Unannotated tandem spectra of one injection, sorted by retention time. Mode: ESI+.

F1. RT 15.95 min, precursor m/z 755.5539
m/e	Abund
125.000	0.03
184.073	1.00
185.077	0.10
514.458	0.03
570.546	0.23
638.450	0.03

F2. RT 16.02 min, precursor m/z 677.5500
m/e	Abund
184.073	1.00
185.077	0.26
186.077	0.12

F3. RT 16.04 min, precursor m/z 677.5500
m/e	Abund
184.109	1.00
185.081	0.29
186.055	0.09
658.675	0.04
659.642	0.10

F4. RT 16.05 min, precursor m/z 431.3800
m/e	Abund
149.095	0.04
150.099	0.03
151.075	0.03
163.112	0.04
164.115	0.04
165.091	0.62
166.094	0.44
167.070	0.17
167.096	0.07
175.112	0.03
177.091	0.05
178.094	0.02
179.106	0.02
191.107	0.07
192.109	0.04
193.086	0.02
205.122	0.07
206.125	0.08
207.101	0.03
219.138	0.04
220.141	0.06
233.152	0.02
234.158	0.03
248.173	0.02
262.188	0.02
290.219	0.03
311.294	0.15
312.297	0.08
332.267	0.02
361.306	0.02
402.343	0.08
403.348	0.05
412.364	0.04
413.378	0.02
415.351	0.02
431.381	1.00

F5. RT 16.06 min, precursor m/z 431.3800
m/e	Abund
149.154	0.04
163.195	0.13
164.197	0.11
165.165	1.00
166.121	0.67
167.111	0.30
175.167	0.07
176.155	0.05
177.137	0.06
178.122	0.04
191.157	0.10
192.157	0.05
193.149	0.03
202.169	0.04
203.217	0.04
205.146	0.21
206.177	0.20
207.139	0.08
219.203	0.08
220.172	0.08
221.153	0.04
233.254	0.05
234.198	0.05
276.266	0.04
290.281	0.05
304.324	0.04
311.369	0.18
312.388	0.06
318.377	0.04
332.345	0.04
346.342	0.04
360.427	0.04
402.416	0.29
403.489	0.17
412.440	0.36
413.427	0.27

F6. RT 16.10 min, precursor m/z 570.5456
m/e	Abund
121.109	0.03
123.107	0.05
135.105	0.07
137.124	0.05
149.142	0.04
151.147	0.03
225.186	0.44
272.297	1.00
328.354	0.15
496.546	0.12
514.582	0.04
553.417	0.04

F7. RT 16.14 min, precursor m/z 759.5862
m/e	Abund
281.102	0.31
282.159	0.18
283.231	0.16
325.215	0.17
355.203	0.17
367.223	0.14
399.279	0.22
429.095	0.13
443.389	0.13
469.361	0.12
485.471	0.12
497.341	0.14
499.337	0.18
502.948	0.21
504.306	0.34
513.206	0.12
515.146	0.22
545.429	0.14
559.553	0.15
571.487	0.28
572.591	0.13
574.786	0.15
585.448	0.17
615.453	0.14
617.379	0.15
627.435	0.12
629.537	0.57
635.643	0.18
671.663	0.23
685.463	0.23
699.506	0.51
700.632	0.46
701.487	0.31
724.643	0.27
741.621	1.00
742.640	0.47

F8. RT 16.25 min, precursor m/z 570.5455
m/e	Abund
121.099	0.05
123.093	0.04
135.165	0.08
137.084	0.04
149.092	0.05
151.184	0.03
153.109	0.03
225.202	0.46
254.290	0.22
271.315	0.10
272.306	1.00
514.568	0.03
552.419	0.06
553.435	0.27

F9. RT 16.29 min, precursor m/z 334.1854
m/e	Abund
97.107	0.27
99.020	0.13
101.055	0.21
111.078	0.11
113.089	0.18
125.076	0.04
127.082	0.04
131.074	0.06
137.173	0.04
139.128	0.04
141.041	0.04
149.134	0.10
153.007	0.05
157.116	0.14
167.153	0.16
169.130	0.10
171.046	0.22
181.148	0.06
187.225	0.09
204.124	0.08
207.114	0.04
215.141	0.10
227.224	0.04
234.054	0.05
238.006	0.04
243.179	0.05
257.275	0.04
265.265	0.04
267.180	0.05
298.229	0.05
299.221	0.22
306.175	0.05
315.316	0.06
316.211	0.52
317.119	1.00
325.792	0.04

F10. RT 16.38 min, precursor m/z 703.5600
m/e	Abund
184.060	1.00
185.068	0.22
186.057	0.05
684.626	0.10
685.731	0.07

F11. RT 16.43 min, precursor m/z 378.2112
m/e	Abund
95.096	0.19
99.041	0.53
101.036	0.26
109.105	0.07
111.122	0.25
113.099	0.41
115.042	0.34
123.137	0.26
125.156	0.07
141.076	0.25
142.117	0.11
151.171	0.05
155.167	0.10
157.106	0.52
159.131	0.07
169.014	0.09
177.225	0.06
187.205	0.05
195.236	0.08
199.234	0.05
231.030	0.14
239.278	0.06
248.225	0.28
289.282	0.11
290.259	0.11
315.358	0.07
318.208	0.23
320.281	0.10
327.368	0.08
332.229	0.11
342.214	0.12
343.229	0.18
359.325	0.28
360.355	1.00
361.195	0.74
369.058	0.20

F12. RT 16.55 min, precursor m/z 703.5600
m/e	Abund
184.028	1.00
185.041	0.25
186.044	0.07
684.619	0.08
685.633	0.12

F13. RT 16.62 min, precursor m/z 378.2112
m/e	Abund
83.101	0.07
95.120	0.11
97.019	0.33
99.074	0.52
109.081	0.22
111.123	0.17
113.105	0.40
115.041	0.48
123.129	0.36
127.154	0.08
137.080	0.13
141.064	0.29
142.143	0.18
155.132	0.09
157.140	0.39
171.161	0.10
191.139	0.17
193.143	0.09
219.181	0.07
231.107	0.09
248.153	0.39
277.227	0.07
301.178	0.11
303.259	0.10
304.229	0.08
315.105	0.10
318.237	0.15
319.307	0.08
320.251	0.08
332.222	0.11
333.343	0.12
342.260	0.15
343.242	0.27
359.325	0.28
360.291	1.00
361.230	0.79

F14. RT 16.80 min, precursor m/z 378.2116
m/e	Abund
85.063	0.08
95.118	0.16
97.112	0.41
99.127	0.51
111.133	0.21
113.020	0.23
114.144	0.07
115.135	0.40
123.086	0.31
125.124	0.09
127.162	0.06
142.145	0.06
151.074	0.09
155.121	0.20
157.125	0.42
165.124	0.07
171.119	0.07
191.083	0.08
224.277	0.06
231.204	0.12
248.210	0.38
278.119	0.06
289.354	0.07
301.048	0.08
304.308	0.09
311.275	0.06
318.228	0.18
320.277	0.11
332.206	0.12
336.352	0.08
342.389	0.11
343.231	0.12
359.379	0.34
360.307	1.00
361.292	0.56
369.144	0.11

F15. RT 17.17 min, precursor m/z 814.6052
m/e	Abund
108.050	0.03
122.081	0.05
146.982	0.41
180.039	0.03
184.073	0.77
280.737	0.04
513.232	0.04
609.486	0.20
615.911	0.04
631.468	1.00
715.095	0.03
755.461	0.08
796.559	0.03

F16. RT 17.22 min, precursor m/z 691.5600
m/e	Abund
184.080	1.00
185.045	0.24
186.031	0.08
592.576	0.05
593.614	0.04
672.632	0.07
673.653	0.11

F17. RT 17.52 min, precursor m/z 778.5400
m/e	Abund
146.982	0.54
465.237	0.02
573.487	0.28
595.469	1.00
719.461	0.50
778.535	0.27

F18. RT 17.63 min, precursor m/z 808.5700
m/e	Abund
184.091	1.00
185.051	0.16
624.647	0.04
747.650	0.07
748.647	0.33
749.636	0.04

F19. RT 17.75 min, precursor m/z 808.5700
m/e	Abund
184.070	1.00
185.018	0.15
623.654	0.02
624.547	0.06
747.647	0.11
748.589	0.58
749.555	0.12

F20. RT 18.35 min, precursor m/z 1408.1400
m/e	Abund
685.604	0.03
686.620	0.03
703.699	0.89
704.624	1.00
705.593	0.18
717.668	0.04
718.643	0.05
886.741	0.57
887.689	0.82
888.657	0.17

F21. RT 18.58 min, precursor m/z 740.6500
m/e	Abund
184.054	1.00
185.057	0.22
186.052	0.06
599.502	0.03
710.860	0.10
721.717	0.06
722.751	0.13

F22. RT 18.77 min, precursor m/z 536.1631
m/e	Abund
147.065	0.11
149.045	0.56
167.055	0.09
221.084	0.15
223.063	0.12
225.043	0.04
239.094	0.06
281.050	1.00
299.061	0.87
326.965	0.11
341.017	0.15
344.976	0.22
355.069	0.03
359.028	0.15
415.036	0.58
503.107	0.03

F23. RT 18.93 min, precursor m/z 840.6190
m/e	Abund
478.471	0.05
502.436	0.11
676.293	0.03
712.680	0.04
780.782	0.15
781.789	0.06
782.677	1.00
808.840	0.02
831.703	0.02

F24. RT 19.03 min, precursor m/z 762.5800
m/e	Abund
124.999	0.03
184.073	1.00
185.077	0.42
186.077	0.44
187.081	0.11

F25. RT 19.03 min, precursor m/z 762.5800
m/e	Abund
184.079	1.00
185.050	0.43
186.060	0.47
187.093	0.11

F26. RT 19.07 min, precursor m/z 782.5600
m/e	Abund
184.120	0.12
597.559	0.05
598.666	0.12
599.680	0.03
721.775	0.13
722.622	1.00
723.597	0.28

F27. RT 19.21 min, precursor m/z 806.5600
m/e	Abund
146.982	0.52
184.073	0.04
465.237	0.03
601.518	0.28
623.500	1.00
747.492	0.58
806.566	0.35

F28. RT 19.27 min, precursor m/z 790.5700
m/e	Abund
184.067	1.00
478.392	0.02
480.427	0.02
502.416	0.04
504.392	0.02
550.407	0.12
649.635	0.30
650.612	0.02
662.712	0.05

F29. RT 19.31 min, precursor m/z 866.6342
m/e	Abund
502.298	0.40
504.410	0.16
584.447	0.10
586.418	0.05
601.593	0.04
682.030	0.03
781.610	0.14
806.603	0.63
807.621	0.10
808.652	1.00
820.811	0.02
830.852	0.02
848.486	0.03

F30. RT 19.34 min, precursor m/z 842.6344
m/e	Abund
115.016	0.04
136.822	0.03
146.982	0.41
149.951	0.04
184.073	0.75
236.044	0.04
267.839	0.04
330.140	0.04
342.376	0.04
360.935	0.04
418.653	0.04
513.238	0.05
571.050	0.04
579.253	0.04
599.821	0.04
637.519	0.16
659.500	1.00
673.876	0.04
756.296	0.04
783.493	0.08
828.985	0.04
841.026	0.04

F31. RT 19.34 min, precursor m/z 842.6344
m/e	Abund
184.107	0.03
659.706	0.11
783.638	1.00
784.745	0.42

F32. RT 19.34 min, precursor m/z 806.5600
m/e	Abund
146.982	0.50
184.073	0.09
465.237	0.03
601.519	0.28
623.501	1.00
747.493	0.56
806.567	0.33

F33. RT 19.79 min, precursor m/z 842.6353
m/e	Abund
184.108	0.17
329.334	0.02
464.418	0.03
502.408	0.02
528.580	0.04
550.499	0.03
659.674	0.03
689.533	0.02
701.328	0.06
702.086	0.04
782.681	0.09
783.677	0.65
784.765	1.00
790.617	0.04
806.736	0.02
810.879	0.03
813.617	0.03
818.840	0.02
824.693	0.08
842.624	0.32

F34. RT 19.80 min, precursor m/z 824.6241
m/e	Abund
184.062	0.07
185.105	0.02
544.478	0.15
641.704	0.03
764.621	0.10
765.630	1.00
766.674	0.18
792.783	0.05
806.718	0.03

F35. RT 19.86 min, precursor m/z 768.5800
m/e	Abund
184.086	1.00
185.075	0.18
186.113	0.03
526.412	0.04
527.401	0.08
528.425	0.02
587.679	0.03
709.598	0.05

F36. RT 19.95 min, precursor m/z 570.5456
m/e	Abund
121.165	0.08
123.083	0.11
135.111	0.15
137.172	0.10
149.189	0.13
153.154	0.06
163.207	0.07
225.233	1.00
311.352	0.15
328.408	0.32
496.650	0.24
514.767	0.07
552.654	0.20
553.528	0.51

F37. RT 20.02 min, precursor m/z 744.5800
m/e	Abund
184.112	1.00
185.052	0.19
186.088	0.03
502.456	0.03
503.439	0.07

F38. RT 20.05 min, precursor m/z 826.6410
m/e	Abund
184.211	0.10
206.242	0.02
453.265	0.02
462.458	0.11
463.527	0.03
464.461	0.07
493.176	0.03
500.378	0.04
503.330	0.03
520.519	0.05
542.460	0.03
545.533	0.02
546.422	0.02
586.543	0.02
592.998	0.02
643.747	0.07
681.796	0.03
683.788	0.02
684.813	0.02
685.688	0.03
691.159	0.03
704.973	0.02
764.719	0.04
766.777	0.11
767.623	0.64
768.699	0.35
790.785	0.07
791.789	0.03
792.806	0.02
794.741	0.05
796.105	0.03
797.417	0.06
806.175	0.04
808.511	0.15
809.835	0.06
826.642	1.00

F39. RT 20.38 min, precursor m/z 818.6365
m/e	Abund
184.061	0.38
478.580	0.03
504.505	0.02
506.533	0.03
552.600	0.03
635.713	0.02
675.962	0.07
676.912	0.03
690.514	0.03
758.745	0.14
759.695	0.69
760.740	1.00
761.343	0.03
801.876	0.03

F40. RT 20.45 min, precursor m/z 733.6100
m/e	Abund
184.073	1.00
185.077	0.26
186.077	0.11

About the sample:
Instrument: LTQ Velos ETD
Sample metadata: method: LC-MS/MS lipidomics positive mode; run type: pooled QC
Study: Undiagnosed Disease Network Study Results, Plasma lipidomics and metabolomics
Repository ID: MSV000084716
